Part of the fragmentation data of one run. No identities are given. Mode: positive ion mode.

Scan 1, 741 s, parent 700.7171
strong (>30%): 682.6678 683.5970
medium (5-30%): 646.6160 664.6202 665.6336
weak (<5%): 282.2264 647.6879 683.0420

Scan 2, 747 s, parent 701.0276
strong (>30%): 682.6164 683.6199
medium (5-30%): 664.6062 665.5868
weak (<5%): 282.2007 646.5814

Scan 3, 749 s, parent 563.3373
strong (>30%): 347.1177 377.1496 443.0867 458.1386 459.0508 501.1276 531.2583
medium (5-30%): 282.0739 315.1159 517.1686 543.2625 545.0901 545.2792 546.2476

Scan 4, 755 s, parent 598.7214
strong (>30%): 581.3308
medium (5-30%): 299.0597 371.0082 582.3007
weak (<5%): 177.0128 255.1342 265.0150 283.0573 343.0829 493.1842 578.3776 579.2775 580.3278 580.5588

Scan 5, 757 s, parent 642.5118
strong (>30%): 625.3810
medium (5-30%): 310.0069 342.8414 415.0336 537.3297 543.2489 581.4275 597.1853 622.3190 623.1862 623.3662 624.3377 624.5790 626.3657

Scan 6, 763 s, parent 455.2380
strong (>30%): 310.0752 313.0062 314.8928 393.2050 410.9970 411.9471 412.8853 423.1593 432.3519 434.3020 435.1171 435.9932 436.2733 437.1086

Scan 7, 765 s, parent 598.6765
strong (>30%): 579.2731 580.4136 581.3480
medium (5-30%): 371.0837 372.0455 420.8570 443.1218 462.0281 463.0888 552.3488 560.3623 562.5031 578.3082 578.4711

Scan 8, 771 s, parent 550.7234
strong (>30%): 294.1429
medium (5-30%): 282.1357 295.2622 300.1210 532.3396 532.5120
weak (<5%): 301.1581 533.4281

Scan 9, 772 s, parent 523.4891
strong (>30%): 463.1447
medium (5-30%): 365.1101 403.1181 464.1215
weak (<5%): 268.0648 366.1328 381.1750 404.1304 465.2009

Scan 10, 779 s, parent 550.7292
strong (>30%): 294.1606
medium (5-30%): 282.1605 295.1515 300.1661 301.1639 532.4432
weak (<5%): 238.0354 264.1773 319.0800 419.0741 504.2094 514.3965 530.1157 533.2389

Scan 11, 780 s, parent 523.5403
strong (>30%): 365.1516 463.1499
medium (5-30%): 188.9286 257.0314 300.9915 339.0425 403.0517 451.0940 464.1701 504.2190 505.2563 506.9950 507.2403
weak (<5%): 196.9784

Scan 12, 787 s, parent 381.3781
strong (>30%): 145.0529 189.1151 252.9279 255.9902 265.0218 285.2405 293.0529 338.1155 354.7091 365.2722
medium (5-30%): 158.1426 238.0843 301.1462 338.8965

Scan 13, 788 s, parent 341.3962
strong (>30%): 109.0811 137.1043 192.9000 285.1404
medium (5-30%): 111.1157 113.1537 116.9256 123.0796 149.1038 163.1046 179.0741 187.0859 215.0793 280.3030

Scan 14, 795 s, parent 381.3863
strong (>30%): 295.0056 335.3032 363.0222
medium (5-30%): 128.0215 149.1428 159.9470 162.0842 199.0950 223.9907 241.1467 283.1780 294.1249 320.1469 321.0759

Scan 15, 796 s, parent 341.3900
strong (>30%): 123.1172 279.1478 285.1158 294.9594 303.1469 321.0470
medium (5-30%): 130.0845 137.0839 173.1725 186.0529 206.9908 224.0844 271.0560 314.1472

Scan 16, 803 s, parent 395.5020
strong (>30%): 251.0487 269.0935 293.1068 311.0927 377.1248
medium (5-30%): 241.0928 253.1245 270.0856 271.0583 294.0826 307.0977 312.0803 325.1020 378.1700

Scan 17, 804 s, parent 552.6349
strong (>30%): 296.1196
medium (5-30%): 282.1895 297.1567 300.1362 534.3630
weak (<5%): 270.1998 272.0637 283.0966 294.2256 417.1067 491.2587 505.0703 533.3776 535.1611

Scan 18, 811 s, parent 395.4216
strong (>30%): 269.0425 293.1409 311.1002 377.1191
medium (5-30%): 251.0720 270.9832 283.0881 307.0938 312.0869 325.0699 337.1817 375.0715 376.1723 378.0890

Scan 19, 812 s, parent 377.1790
strong (>30%): 170.9935 249.0567 251.0148 293.0877
medium (5-30%): 157.0050 183.0359 185.0429 197.0689 199.0954 225.0072 227.0219 253.0784 294.1007 307.1068

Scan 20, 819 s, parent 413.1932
strong (>30%): 300.9864
medium (5-30%): 170.9134 188.9026 302.0081
weak (<5%): 161.0093 287.0530 329.3662 360.1781 366.0199 367.1668 393.1111 394.1278 395.1334

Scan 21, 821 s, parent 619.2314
strong (>30%): 580.4714 598.5021 599.4244
medium (5-30%): 249.0182 307.0117 319.0348 363.0238 483.0929 484.1372 581.3920 600.3726 601.2951 616.3882 617.3155

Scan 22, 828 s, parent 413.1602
strong (>30%): 301.0107 311.1948 393.1241 394.1104 395.1990
medium (5-30%): 170.9298 199.0810 241.1110 251.1037 285.1012 286.1009 309.0648 323.0636 336.1169

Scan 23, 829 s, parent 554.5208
strong (>30%): 298.1997
medium (5-30%): 282.2121 299.2072 300.1266 536.4285
weak (<5%): 301.1317 518.3895 537.4496 551.6567

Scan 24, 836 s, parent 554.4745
strong (>30%): 298.1810
medium (5-30%): 283.1329 299.1998 300.1696 519.3995 535.3367 536.3969
weak (<5%): 232.0126 296.1989 297.1561 301.1582 384.9909 405.1235 543.7761

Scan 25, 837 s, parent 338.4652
strong (>30%): 303.1719 321.1982
medium (5-30%): 107.0548 164.9918 193.1117 205.9648 206.9736 212.0132 232.9349 233.1846 240.0605 296.1485 304.1724 322.1903

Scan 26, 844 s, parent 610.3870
strong (>30%): 354.8830
medium (5-30%): 268.8633 284.8580 355.8706
weak (<5%): 269.8570 415.0977 416.1443 449.1490 591.3115 593.3123

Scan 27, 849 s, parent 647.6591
strong (>30%): 419.0299 513.2289 645.5068
medium (5-30%): 262.9683 284.8998 378.9688 419.9435 430.8975 443.0535 463.1240 514.1835 520.1935 628.4006 629.5674

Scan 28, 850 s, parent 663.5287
strong (>30%): 549.1453 551.2137 607.3435
medium (5-30%): 218.0697 335.9320 383.0207 405.0545 447.1520 489.2288 495.2237 496.0877 552.2050 643.3877 644.3547

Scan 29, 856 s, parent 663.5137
strong (>30%): 495.1469 551.2254 607.3069
medium (5-30%): 320.9812 321.9897 336.0097 351.0437 405.0835 449.0683 489.2238 549.1959 552.2134 608.2751 645.3595

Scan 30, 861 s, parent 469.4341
strong (>30%): 282.9961 451.1891
medium (5-30%): 197.9283 211.0203 270.1784 298.0529 326.9595 338.9066 372.1156 407.3020 422.2808 445.4906 450.9483 452.8966

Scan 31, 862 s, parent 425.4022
strong (>30%): 238.9513 250.0219 405.1237 406.0660 407.0118
medium (5-30%): 198.1154 203.1518 231.0841 241.0468 297.0186 377.9027 378.1804 382.0845 389.0333

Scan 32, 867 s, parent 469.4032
strong (>30%): 214.8995 271.0428 283.0559 378.1154 435.0829 450.1794 450.4170 450.9612 451.1887 452.1373
medium (5-30%): 239.0190 275.0355 283.9901 401.2430

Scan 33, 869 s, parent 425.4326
strong (>30%): 239.0178 407.0331
medium (5-30%): 155.9675 186.9906 198.9926 200.1101 243.9988 244.2245 268.2684 269.0910 338.0355 365.0626 406.6720 407.8734

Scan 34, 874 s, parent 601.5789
strong (>30%): 289.0198 345.0460 582.4578 583.3385
medium (5-30%): 289.9862 414.9724 447.1712 521.3026 537.2742 539.3389 565.3280 566.3165 573.3704 584.3792

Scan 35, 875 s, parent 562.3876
strong (>30%): 475.1149 476.1363 517.1260
medium (5-30%): 264.2222 419.0971 420.0548 447.1051 451.1666 515.1772 517.8030 518.1689 519.3724 543.2355 544.4341

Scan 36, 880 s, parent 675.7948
strong (>30%): 388.9371 418.9982 541.3035 542.2637 654.3265 655.3552 657.3405
medium (5-30%): 285.0012 389.9395 391.0221 420.0315 655.1177 656.4086 658.4096

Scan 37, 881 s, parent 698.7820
strong (>30%): 385.1453 501.2509 519.2435 653.3376
medium (5-30%): 386.1247 502.2203 520.2356 533.2213 654.3504
weak (<5%): 367.2095 515.2107 517.2843 635.4470 692.3773

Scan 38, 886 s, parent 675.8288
strong (>30%): 388.9927 418.9885 541.2465 542.2203 657.2970 673.4606
medium (5-30%): 285.0114 336.0238 350.0009 390.0782 550.1664 551.4071 655.3092 656.2437

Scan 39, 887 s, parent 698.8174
strong (>30%): 385.1339 501.2259 502.1904 519.2291 653.3287
medium (5-30%): 386.1323 518.8472 520.2650 533.2006 652.7740 654.3310
weak (<5%): 367.1291 397.0683 515.2762

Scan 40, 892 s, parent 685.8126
strong (>30%): 515.2433 640.3820 665.4565 668.3918 679.5705 680.5382 681.4688
medium (5-30%): 299.2727 393.1603 405.2021 649.2930 663.3290 683.2529 683.5987

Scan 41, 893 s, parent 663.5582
strong (>30%): 495.1821 551.2457 607.3468
medium (5-30%): 496.1865 552.2247 608.2963
weak (<5%): 489.2416

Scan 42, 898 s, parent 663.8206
strong (>30%): 495.1729 551.2472 552.2043 607.3188 608.2961
medium (5-30%): 496.1771

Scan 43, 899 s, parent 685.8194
strong (>30%): 253.9906 360.3035 378.1779 474.0226 557.2407 563.8038 602.3656 668.3652
medium (5-30%): 510.1768 552.1486
weak (<5%): 527.2916

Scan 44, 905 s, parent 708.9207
strong (>30%): 607.3871 663.3975 664.3463
medium (5-30%): 608.3231 663.8927
weak (<5%): 551.3108 552.2595

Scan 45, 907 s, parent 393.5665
strong (>30%): 268.0400 269.0712
medium (5-30%): 171.1033 211.0483 225.0142 251.1064 267.0237 335.0890
weak (<5%): 234.9846 253.0457 265.0005 308.9764 310.1447 336.2388

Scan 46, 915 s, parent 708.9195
strong (>30%): 607.3789 663.4315 664.3578
medium (5-30%): 552.2719 608.3482
weak (<5%): 551.3075

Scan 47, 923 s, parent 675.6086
strong (>30%): 336.0012 337.1010 359.1019 361.1654 417.1255 418.9451 449.1190 519.2214 541.2302 542.1724 563.2412 617.3249 656.3878 673.5508

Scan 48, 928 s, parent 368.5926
strong (>30%): 130.1673 312.2688
medium (5-30%): 141.1465 154.9908 157.0530 184.2095 199.9594 228.1474 256.2093 259.0531 307.0526 313.1659 322.2092 349.2174

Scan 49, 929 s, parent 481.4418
strong (>30%): 355.0668
medium (5-30%): 283.0220 325.0553 356.0649 462.3011 465.1068
weak (<5%): 238.9860 272.0798 326.0065 435.0258 453.1726 463.2831

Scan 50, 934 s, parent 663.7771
strong (>30%): 551.2563 552.2110 607.3511
medium (5-30%): 495.1610 496.1920 608.2703
weak (<5%): 549.2495

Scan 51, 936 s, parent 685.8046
strong (>30%): 354.9399 402.9699 428.8103 430.8804 433.0948 459.1359 565.1190 640.4189 649.3349 666.5794 667.2617 668.3770 668.7214 669.3797

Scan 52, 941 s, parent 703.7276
strong (>30%): 388.9691 419.0157 569.3020 685.3672
medium (5-30%): 375.2158 389.9367 419.9510 549.2844 570.2963 682.3339 682.5179 683.4183 684.2568 686.3579

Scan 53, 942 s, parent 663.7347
strong (>30%): 495.1498 551.2342 607.3131 608.2969
medium (5-30%): 496.1284 549.2738 552.2009
weak (<5%): 336.0271

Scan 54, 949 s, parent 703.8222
strong (>30%): 375.1721 388.9589 418.9725 569.2975 685.2932 701.4811
medium (5-30%): 389.9967 407.0961 562.2095 570.4407 575.2600 629.3953 665.8705 667.3775

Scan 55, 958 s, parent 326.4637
strong (>30%): 186.1395
medium (5-30%): 184.1749 187.1600 282.2957
weak (<5%): 247.9900 254.1475 284.1461

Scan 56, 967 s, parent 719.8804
strong (>30%): 672.3898 673.4182
medium (5-30%): 461.1899 497.3291 518.1471 521.7719 577.3658 593.5219 672.0901 674.2817 674.5914 675.4595 701.3874 701.7619

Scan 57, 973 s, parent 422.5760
strong (>30%): 336.1173 337.0989
medium (5-30%): 134.0411 148.0599 296.1228 322.1090 338.1010 350.1200 351.1421
weak (<5%): 135.1166 162.0027 323.1215

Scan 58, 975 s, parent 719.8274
strong (>30%): 255.0529 460.9594 497.1447 545.4209 569.2720 599.3606 600.3613 671.9966 672.9327 673.3274 674.3625 683.1673 699.2779 702.5792

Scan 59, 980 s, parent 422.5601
strong (>30%): 336.1164 337.1185
medium (5-30%): 134.0634 148.0037 322.1205 350.1241 351.1090
weak (<5%): 162.0887 296.1286 323.1488 338.0690 364.1636

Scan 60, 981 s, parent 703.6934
strong (>30%): 418.9949 485.0522 503.1346 569.2723 670.2314 671.4238 685.5054 701.4201
medium (5-30%): 261.0853 522.6157 587.4930 656.2722 672.3217 684.2438

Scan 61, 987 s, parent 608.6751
strong (>30%): 227.0901 255.1675 587.2581 588.4285 603.5054 605.4657 606.4049
medium (5-30%): 501.3888 551.0970 552.0167 561.4983 562.9978 589.4084 604.2476

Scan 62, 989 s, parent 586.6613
strong (>30%): 474.1961 475.1620 530.2751
medium (5-30%): 531.2262

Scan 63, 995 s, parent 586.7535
strong (>30%): 474.1852 475.1418 530.2319
medium (5-30%): 531.2568

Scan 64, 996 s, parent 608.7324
strong (>30%): 191.9592 224.9904 234.9593 283.1158 326.9901 354.8566 422.2090 461.2719 495.0403 552.5532 563.1474 591.3656 606.3563
medium (5-30%): 457.2091

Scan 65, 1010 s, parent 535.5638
strong (>30%): 253.0292
medium (5-30%): 195.0747 254.0750 260.9602 297.1078 319.0651 419.1472 474.0683 489.0876 491.1919 493.9293 516.1857 517.0532 533.0869

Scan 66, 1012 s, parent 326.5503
strong (>30%): 186.1411
medium (5-30%): 154.0845 184.0913 187.0569 213.2094
weak (<5%): 107.1052 172.0528 280.9904 282.9276

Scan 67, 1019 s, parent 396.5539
strong (>30%): 130.1437 340.2231
medium (5-30%): 128.1468 184.9597 225.0578 228.0821 284.2241 285.2386 292.9716 311.0275 341.1559 342.0529 377.1585 378.0291

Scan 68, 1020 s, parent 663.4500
strong (>30%): 495.1543 551.2319 552.2220 607.2677
medium (5-30%): 336.0413 449.1242 496.1542 549.1319 608.3363
weak (<5%): 353.9860 379.2036 450.0828 489.1836 549.2874

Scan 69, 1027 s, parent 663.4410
strong (>30%): 551.2126 607.2966
medium (5-30%): 335.9768 449.0999 495.1227 496.1211 549.2027 552.2176 608.2778
weak (<5%): 336.1570 550.1615 599.8068 631.5530 644.5424

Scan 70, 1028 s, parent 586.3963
strong (>30%): 371.0515 372.0871 474.0778 530.2633 568.5175
medium (5-30%): 327.0494 384.9923 475.1425 531.2473 539.0534 564.4281 566.5364 567.0881 569.5275

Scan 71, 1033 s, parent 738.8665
strong (>30%): 276.1714 558.4564 576.4020
medium (5-30%): 259.1417 277.1544 294.2372 300.1421 396.2031 559.4482 560.4841 561.4764 577.4926
weak (<5%): 260.1527 338.1961

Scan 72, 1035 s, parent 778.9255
strong (>30%): 496.2254 497.1846 598.4100 616.4904 760.5299
medium (5-30%): 316.0189 348.1089 524.1725 525.1375 599.5718 617.3586 730.3109 732.2253 761.6201

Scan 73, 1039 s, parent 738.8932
strong (>30%): 276.1577 558.4678 559.4635 576.4395
medium (5-30%): 259.1534 277.1917 300.1318 396.1557 560.4576 577.4237
weak (<5%): 260.1835 294.2465 546.3998 561.5118

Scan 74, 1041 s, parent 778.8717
strong (>30%): 496.2127 616.4658 760.5311
medium (5-30%): 348.0765 463.0902 497.2268 506.0801 524.1785 591.4828 598.5867 599.4700 617.4144 730.2585 761.6034

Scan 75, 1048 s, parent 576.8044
strong (>30%): 259.1190 276.1396 300.1429 558.4868 559.4174
medium (5-30%): 260.0618 265.0423 277.1077 338.1953 339.2567 396.0733 396.2389 397.1346 513.0283

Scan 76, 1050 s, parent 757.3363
strong (>30%): 576.4912 738.5638 739.4901
medium (5-30%): 558.4818 577.4634
weak (<5%): 559.4752

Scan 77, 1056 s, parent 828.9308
strong (>30%): 378.1041 406.0931 434.1166 709.5638 737.6497 764.6156 765.6413 766.5013 782.6436 792.5937 793.5906 800.5729 810.6441 811.5929

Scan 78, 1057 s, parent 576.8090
strong (>30%): 259.0602 276.0858 558.4055 559.4116
medium (5-30%): 247.1238 277.1282 300.2331 396.1684 546.2216 551.4662 556.5060 558.6110 562.2034 566.5223

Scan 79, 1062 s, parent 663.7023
strong (>30%): 495.1288 551.2365 607.2874 608.3070
medium (5-30%): 336.0036 496.1764 552.2542
weak (<5%): 326.0220 549.2635 608.0098 646.7542 647.2744 648.4910 651.0844

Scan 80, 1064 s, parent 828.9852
strong (>30%): 378.1510 406.1664 737.5161 738.5699 765.5750 766.5190 782.5653 783.5989 792.6016 793.5632 800.6464 801.6213 810.6016 811.5491

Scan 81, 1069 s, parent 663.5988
strong (>30%): 495.1169 551.2253 607.2847
medium (5-30%): 496.1698 552.2457 608.2654 647.3784
weak (<5%): 336.0989 457.9905 549.9993 656.1158

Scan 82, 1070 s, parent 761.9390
strong (>30%): 575.4310 577.4148
medium (5-30%): 576.4977 663.3853 741.5490
weak (<5%): 305.8655 393.0130 443.2420 444.5236 571.6470 576.2034 580.4283 599.1194 725.9808

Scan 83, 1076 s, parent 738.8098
strong (>30%): 558.4816
medium (5-30%): 259.1996 276.1632 277.1610 300.1253 366.0572 546.4902 559.5018 560.3691 576.1979 576.4253 577.4066 713.7883 736.4207

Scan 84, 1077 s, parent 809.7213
strong (>30%): 761.4574 762.2738 791.3774
medium (5-30%): 412.9280 480.4801 594.2716 599.3796 634.8040 647.3027 648.3074 773.5217 789.1866 792.4283 792.6400

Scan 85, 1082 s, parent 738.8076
strong (>30%): 259.0629 276.1171 558.4193 559.4156 576.4216
medium (5-30%): 300.2721 341.1468 371.0225 560.4767 637.3547 638.4373 690.4597 712.8694 713.6481

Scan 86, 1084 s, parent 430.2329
strong (>30%): 310.0095 311.0486 402.0467
medium (5-30%): 191.9308 225.9274 253.9338 337.9485 363.8971 402.7018 402.8431 403.9640 412.0508 421.0217 423.1805

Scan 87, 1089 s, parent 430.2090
strong (>30%): 309.9677 310.9104 323.9592 384.0193 385.0019 398.8343 401.9969 402.4701 407.9550 408.3385 411.1278 426.8056
medium (5-30%): 340.0367 358.0532

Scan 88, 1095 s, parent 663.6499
strong (>30%): 551.2024 552.2279 607.2966 608.3468
medium (5-30%): 495.1055 496.1290 551.8242 647.3987 648.3085
weak (<5%): 549.1113 550.7719 553.9005 584.5222 598.8969

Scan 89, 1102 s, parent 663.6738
strong (>30%): 551.2024 607.2906
medium (5-30%): 495.1190 496.1107 552.1852 608.3260 647.3747
weak (<5%): 520.8683 549.2126 550.1685 550.7878 598.9238 607.9377 622.7408

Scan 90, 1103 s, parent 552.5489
strong (>30%): 361.7685 491.0706 492.1445
medium (5-30%): 420.0845 490.1872 492.5840 494.0058 495.1872 511.1178 522.7440 523.8973 530.0217 532.2726 534.4647

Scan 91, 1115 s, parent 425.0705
strong (>30%): 309.9274 311.0115
medium (5-30%): 338.0336 384.1506 401.9058 402.1929 402.6510 402.9753 403.2408 403.7933 404.7262 405.1841 405.6769 422.5068

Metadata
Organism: Fungi
MS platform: amaZon X
Preparation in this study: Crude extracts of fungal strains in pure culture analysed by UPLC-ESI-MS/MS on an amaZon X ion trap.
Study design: Crude extracts of many fungal strains isolated from plant root endosphere were profiled by UPLC-ESI-MS/MS for chemotaxonomy. Each run is a different strain in pure culture.
Sample: method: UPLC-ESI-MS/MS, amaZon X; material: crude extract of pure fungal culture; setting: root endosphere isolate
Data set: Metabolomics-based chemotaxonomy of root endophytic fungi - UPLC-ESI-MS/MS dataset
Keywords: Endophytes, Fungi
Repository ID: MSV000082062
